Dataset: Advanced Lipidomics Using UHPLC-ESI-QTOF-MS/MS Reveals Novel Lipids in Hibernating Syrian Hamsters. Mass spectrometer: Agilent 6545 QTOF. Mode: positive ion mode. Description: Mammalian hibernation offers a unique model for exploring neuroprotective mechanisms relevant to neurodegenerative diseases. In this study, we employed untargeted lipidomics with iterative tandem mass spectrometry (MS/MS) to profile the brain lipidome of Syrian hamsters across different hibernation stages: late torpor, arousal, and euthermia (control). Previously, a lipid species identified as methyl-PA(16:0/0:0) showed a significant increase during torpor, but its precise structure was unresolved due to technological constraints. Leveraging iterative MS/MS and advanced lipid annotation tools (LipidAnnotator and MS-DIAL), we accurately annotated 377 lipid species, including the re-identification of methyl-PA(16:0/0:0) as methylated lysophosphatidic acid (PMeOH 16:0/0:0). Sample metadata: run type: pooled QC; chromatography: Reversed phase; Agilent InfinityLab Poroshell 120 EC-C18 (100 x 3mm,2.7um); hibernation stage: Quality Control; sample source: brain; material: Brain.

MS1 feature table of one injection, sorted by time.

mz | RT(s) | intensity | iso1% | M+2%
411.321 | 147 | 9.3e2 | - | -
357.240 | 148 | 7.0e3 | - | -
393.311 | 148 | 3.1e3 | 38 | 67
466.292 | 148 | 9.1e2 | - | -
498.804 | 149 | 4.7e3 | 53 | -
143.126 | 149 | 8.6e2 | - | -
329.280 | 150 | 4.9e3 | 23 | -
996.599 | 150 | 1.8e3 | 69 | -
476.274 | 151 | 3.2e3 | - | -
528.308 | 151 | 3.0e3 | - | -
498.257 | 151 | 1.4e3 | - | -
352.296 | 151 | 1.1e3 | - | -
457.411 | 151 | 8.5e2 | - | -
298.274 | 152 | 5.8e3 | 20 | -
546.355 | 152 | 4.5e3 | 32 | -
399.358 | 152 | 1.7e3 | - | -
313.274 | 152 | 1.2e3 | - | -
282.279 | 153 | 7.3e3 | 17 | -
381.240 | 153 | 5.0e3 | - | -
342.336 | 153 | 2.5e3 | 24 | -
376.284 | 153 | 2.1e3 | 30 | -
580.361 | 153 | 1.8e3 | 39 | -
358.244 | 153 | 1.8e3 | - | -
451.281 | 153 | 1.3e3 | - | -
315.232 | 153 | 9.4e2 | - | -
208.133 | 153 | 9.2e2 | - | -
358.273 | 153 | 7.6e2 | - | -
570.355 | 154 | 6.1e3 | 34 | -
424.362 | 154 | 4.1e3 | - | -
393.312 | 154 | 3.0e3 | - | -
433.272 | 154 | 2.8e3 | 28 | -
267.210 | 154 | 2.6e3 | - | -
594.376 | 154 | 2.5e3 | 32 | -
286.228 | 154 | 1.9e3 | - | -
509.335 | 154 | 1.7e3 | 36 | -
251.201 | 154 | 1.2e3 | - | -
135.044 | 154 | 1.1e3 | - | -
591.402 | 154 | 1.1e3 | - | -
268.214 | 154 | 9.0e2 | - | -
479.370 | 155 | 9.9e2 | - | -
533.349 | 155 | 9.0e2 | - | -
349.211 | 156 | 5.2e3 | 23 | -
322.274 | 156 | 3.5e3 | 25 | -
336.325 | 156 | 2.8e3 | - | -
431.214 | 156 | 2.6e3 | - | -
429.289 | 156 | 2.1e3 | 31 | -
844.542 | 156 | 2.1e3 | - | -
379.315 | 156 | 1.5e3 | - | -
343.195 | 156 | 9.7e2 | - | -
706.269 | 156 | 9.6e2 | - | -
425.198 | 156 | 8.0e2 | - | -
433.187 | 156 | 7.8e2 | - | -
534.296 | 157 | 7.5e3 | 25 | -
600.324 | 157 | 7.5e3 | 32 | 11
504.308 | 157 | 5.0e3 | 30 | -
395.305 | 157 | 4.0e3 | 25 | -
409.321 | 157 | 3.2e3 | 32 | -
478.329 | 157 | 2.8e3 | - | -
638.280 | 157 | 2.8e3 | 24 | -
443.305 | 157 | 2.7e3 | 32 | -
423.338 | 157 | 2.6e3 | - | -
560.310 | 157 | 2.4e3 | 33 | -
626.324 | 157 | 1.5e3 | - | -
686.263 | 157 | 1.3e3 | - | -
603.299 | 157 | 1.2e3 | - | -
526.291 | 157 | 1.1e3 | - | -
437.352 | 157 | 1.1e3 | - | -
415.274 | 157 | 1.0e3 | - | -
540.304 | 157 | 9.7e2 | - | -
622.307 | 157 | 8.4e2 | - | -
660.261 | 157 | 8.3e2 | - | -
616.294 | 157 | 8.3e2 | - | -
258.279 | 157 | 7.6e2 | - | -
380.337 | 158 | 2.3e3 | - | -
624.387 | 158 | 1.4e3 | 47 | -
363.311 | 158 | 1.2e3 | - | -
299.270 | 158 | 1.1e3 | - | -
550.290 | 159 | 2.4e3 | 23 | -
478.291 | 159 | 8.8e2 | - | -
572.370 | 160 | 2.3e3 | 39 | -
343.262 | 160 | 1.7e3 | - | -
476.373 | 160 | 1.5e3 | - | -
122.054 | 160 | 7.7e2 | - | -
325.235 | 161 | 8.3e3 | 20 | -
316.321 | 161 | 3.0e3 | 24 | -
671.537 | 161 | 2.4e3 | 38 | -
303.232 | 161 | 2.3e3 | - | -
638.403 | 161 | 2.0e3 | 36 | -
303.251 | 161 | 1.6e3 | - | -
341.209 | 161 | 1.5e3 | - | -
502.290 | 162 | 7.3e3 | 29 | -
302.305 | 162 | 7.3e3 | 23 | -
352.321 | 162 | 5.8e3 | 24 | -
524.272 | 162 | 2.8e3 | 24 | -
580.259 | 162 | 1.9e3 | - | -
339.290 | 162 | 1.8e3 | - | -
513.360 | 162 | 1.4e3 | - | -
512.349 | 162 | 1.3e3 | - | -
596.233 | 162 | 1.1e3 | - | -
540.244 | 162 | 8.4e2 | - | -
